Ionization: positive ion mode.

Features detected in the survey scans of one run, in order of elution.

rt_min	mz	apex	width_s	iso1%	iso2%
7.03	241.881	1.4e1	3	-	-
7.03	111.517	1.3e1	6	-	-
7.04	497.137	3.1e1	3	-	-
7.04	601.297	1.6e1	5	-	-
7.05	110.013	1.9e1	3	-	-
7.06	169.971	2.4e1	10	-	-
7.06	112.957	2.1e1	9	-	-
7.08	143.955	1.4e1	4	-	-
7.09	186.953	5.3e1	10	-	-
7.09	330.064	1.7e1	3	-	-
7.09	110.016	2.9e1	5	-	-
7.10	184.984	1.2e1	5	-	-
7.11	114.964	1.8e1	7	-	-
7.12	549.124	1.3e1	4	-	-
7.13	159.959	1.9e1	4	-	-
7.13	766.266	1.2e1	4	-	-
7.14	365.123	5.6e1	8	-	-
7.14	301.063	2.9e1	6	-	-
7.14	213.148	2.8e1	6	-	-
7.14	732.330	1.5e1	2	-	-
7.15	266.051	7.7e1	6	-	-
7.15	149.128	6.7e1	5	-	-
7.15	714.339	3.2e1	4	-	-
7.15	133.097	2.9e1	4	-	-
7.15	346.252	2.3e1	5	-	-
7.15	681.421	1.9e1	4	-	-
7.15	391.133	1.3e1	4	-	-
7.15	360.265	5.9e1	6	-	-
7.15	307.076	4.1e1	5	-	-
7.15	257.182	3.7e1	5	-	-
7.15	277.194	1.8e1	4	-	-
7.15	111.978	1.8e1	7	-	-
7.16	353.212	1.7e1	4	-	-
7.16	135.110	1.6e1	4	-	-
7.16	239.176	1.5e1	5	-	-
7.17	374.282	2.3e1	5	-	-
7.17	112.961	1.4e1	5	-	-
7.19	361.264	1.2e1	4	-	-
7.20	110.012	1.8e1	5	-	-
7.20	156.970	1.5e1	5	-	-
7.20	159.958	1.8e1	5	-	-
7.21	115.962	2.0e1	11	-	-
7.24	128.949	7.1e1	30	-	-
7.24	145.924	1.4e1	9	-	-
7.25	169.971	1.6e1	2	-	-
7.26	141.956	6.1e1	13	-	-
7.26	186.955	6.0e1	4	-	-
7.27	143.953	1.4e1	9	-	-
7.29	111.517	1.7e1	6	-	-
7.30	527.136	7.3e1	5	-	-
7.30	100.505	2.1e1	19	-	-
7.31	143.955	1.8e1	5	-	-
7.32	115.961	2.4e1	8	-	-
7.32	110.014	2.3e1	14	-	-
7.33	159.958	1.6e1	10	-	-
7.34	126.959	1.2e1	4	-	-
7.35	130.963	6.8e1	31	-	-
7.36	156.961	1.4e1	7	-	-
7.37	186.955	5.1e1	5	-	-
7.38	473.119	2.0e1	3	-	-
7.38	432.091	1.9e1	5	-	-
7.40	396.212	3.3e1	5	-	-
7.41	145.922	1.7e1	4	-	-
7.42	156.965	1.4e1	6	-	-
7.42	114.968	1.3e1	14	-	-
7.42	157.998	1.3e1	6	-	-
7.44	186.951	6.7e1	18	-	-
7.44	141.957	5.5e1	17	-	-
7.48	112.955	1.8e1	5	-	-
7.49	111.982	2.8e1	4	-	-
7.49	143.955	1.2e1	7	-	-
7.51	165.120	6.1e1	4	-	-
7.52	323.077	3.9e1	6	-	-
7.52	251.128	2.4e1	5	-	-
7.53	147.113	5.0e1	8	-	-
7.54	184.971	1.4e1	6	-	-
7.55	615.276	1.3e1	4	-	-
7.56	717.387	6.3e1	4	-	-
7.56	362.281	5.9e1	6	-	-
7.56	213.142	5.4e1	2	-	-
7.56	151.101	1.8e1	3	-	-
7.57	385.158	7.6e1	5	-	-
7.57	177.124	4.6e1	7	-	-
7.57	719.382	2.8e1	5	-	-
7.57	684.444	2.7e1	3	-	-
7.58	387.164	5.0e1	8	-	-
7.58	613.281	2.9e1	5	-	-
7.59	387.154	5.9e1	6	-	-
7.59	171.986	1.7e1	3	-	-
7.60	369.187	1.9e1	4	-	-
7.60	169.977	1.8e1	8	-	-
7.61	112.955	1.2e1	3	-	-
7.62	278.209	4.1e1	3	-	-
7.62	110.016	3.1e1	4	-	-
7.63	426.168	1.2e1	3	-	-
7.64	165.122	1.7e1	4	-	-
7.65	601.310	4.5e1	4	-	-
7.65	135.112	3.6e1	8	-	-
7.65	389.149	1.8e1	4	-	-
7.66	180.140	7.2e1	3	-	-
7.66	309.098	2.0e1	3	-	-
7.67	237.141	7.6e1	5	-	-
7.67	271.076	6.6e1	4	-	-
7.67	121.099	2.3e1	5	-	-
7.67	749.282	1.7e1	5	-	-
7.67	107.081	1.2e1	6	-	-
7.68	485.235	5.9e1	6	24	-
7.68	162.134	5.5e1	5	-	-
7.68	133.098	3.7e1	6	-	-
7.68	487.223	2.6e1	4	-	-
7.68	123.077	1.2e1	7	-	-
7.69	119.083	3.5e1	7	-	-
7.69	137.128	3.7e1	6	-	-
7.69	536.132	1.6e1	5	-	-
7.70	271.081	7.5e1	8	-	-
7.70	159.960	1.8e1	6	-	-
7.70	169.974	1.5e1	4	-	-
7.70	752.289	1.3e1	5	-	-
7.71	141.958	5.3e1	5	-	-
7.71	280.085	2.3e1	4	-	-
7.71	297.098	1.7e1	3	-	-
7.71	227.115	1.6e1	6	-	-
7.71	504.196	1.2e1	3	-	-
7.73	309.088	1.5e1	5	-	-
7.74	171.990	1.5e1	7	-	-
7.78	117.957	1.2e1	7	-	-
7.79	128.950	6.0e1	5	-	-
7.80	141.958	4.8e1	6	-	-
7.80	169.973	1.6e1	6	-	-
7.81	128.945	6.2e1	5	-	-
7.81	112.957	1.9e1	14	-	-
7.81	184.981	1.6e1	5	-	-
7.83	111.519	1.4e1	5	-	-
7.84	113.961	7.7e1	186	-	-
7.84	130.963	7.2e1	58	-	-
7.84	139.985	2.0e1	11	-	-
7.85	241.877	1.6e1	11	19	-
7.85	159.963	1.6e1	2	-	-
7.85	467.260	1.5e1	3	27	-
7.86	100.506	2.2e1	10	-	-
7.87	171.989	1.4e1	7	-	-
7.88	158.001	1.4e1	3	-	-
7.90	113.963	6.7e1	7	-	-
7.90	100.508	1.6e1	3	-	-
7.91	638.225	5.9e1	5	-	-
7.91	550.291	5.4e1	11	-	-
7.91	301.245	4.1e1	6	-	-
7.91	531.270	3.7e1	3	-	-
7.91	283.231	2.3e1	7	-	-
7.91	186.953	6.7e1	18	-	-
7.91	607.288	4.9e1	3	31	-
7.91	636.203	1.5e1	9	-	-
7.91	547.281	1.4e1	5	-	-
7.92	568.299	3.1e1	7	-	-
7.92	513.271	1.8e1	4	-	-
7.96	145.924	1.6e1	5	-	-
7.97	531.279	2.3e1	3	-	-
7.97	283.237	1.5e1	4	-	-
8.01	111.982	3.0e1	22	-	-
8.01	169.973	1.8e1	4	-	-
8.02	139.981	2.1e1	5	-	-
8.02	467.261	1.6e1	9	-	-
8.02	607.291	3.0e1	5	-	-
8.02	115.961	2.5e1	13	-	-
8.02	154.987	2.2e1	5	-	-
8.03	301.246	3.5e1	5	-	-
8.06	241.877	2.3e1	6	-	-
8.08	157.995	1.6e1	5	-	-
8.09	145.923	1.5e1	7	-	-
8.09	184.976	1.3e1	3	-	-
8.10	143.955	3.0e1	9	-	-
8.10	115.962	2.0e1	8	-	-
8.10	156.965	1.4e1	5	-	-
8.11	141.957	5.9e1	26	-	-
8.14	114.968	1.8e1	13	-	-
8.14	258.882	1.5e1	3	-	-
8.16	241.876	2.1e1	6	-	-
8.16	169.977	2.0e1	5	-	-
8.16	112.955	1.4e1	7	-	-
8.17	241.881	2.3e1	9	-	-
8.19	110.016	3.1e1	51	-	-
8.20	186.952	5.9e1	15	-	-
8.22	171.982	1.7e1	5	-	-
8.23	159.967	1.6e1	6	-	-
8.24	115.961	2.1e1	4	-	-
8.24	117.941	1.4e1	5	-	-
8.25	128.947	6.5e1	15	-	-
8.25	149.944	1.2e1	17	-	-
8.27	141.954	4.8e1	5	-	-
8.29	114.973	1.6e1	4	-	-
8.30	139.983	2.3e1	5	-	-
8.30	117.954	1.4e1	8	-	-
8.31	241.879	2.1e1	5	-	-
8.31	182.979	1.3e1	5	-	-
8.34	145.927	1.7e1	3	-	-
8.34	143.951	1.6e1	3	-	-
8.34	159.961	1.5e1	6	-	-
8.36	112.955	1.5e1	4	-	-
8.38	139.980	2.3e1	6	-	-
8.39	141.002	1.3e1	4	-	-
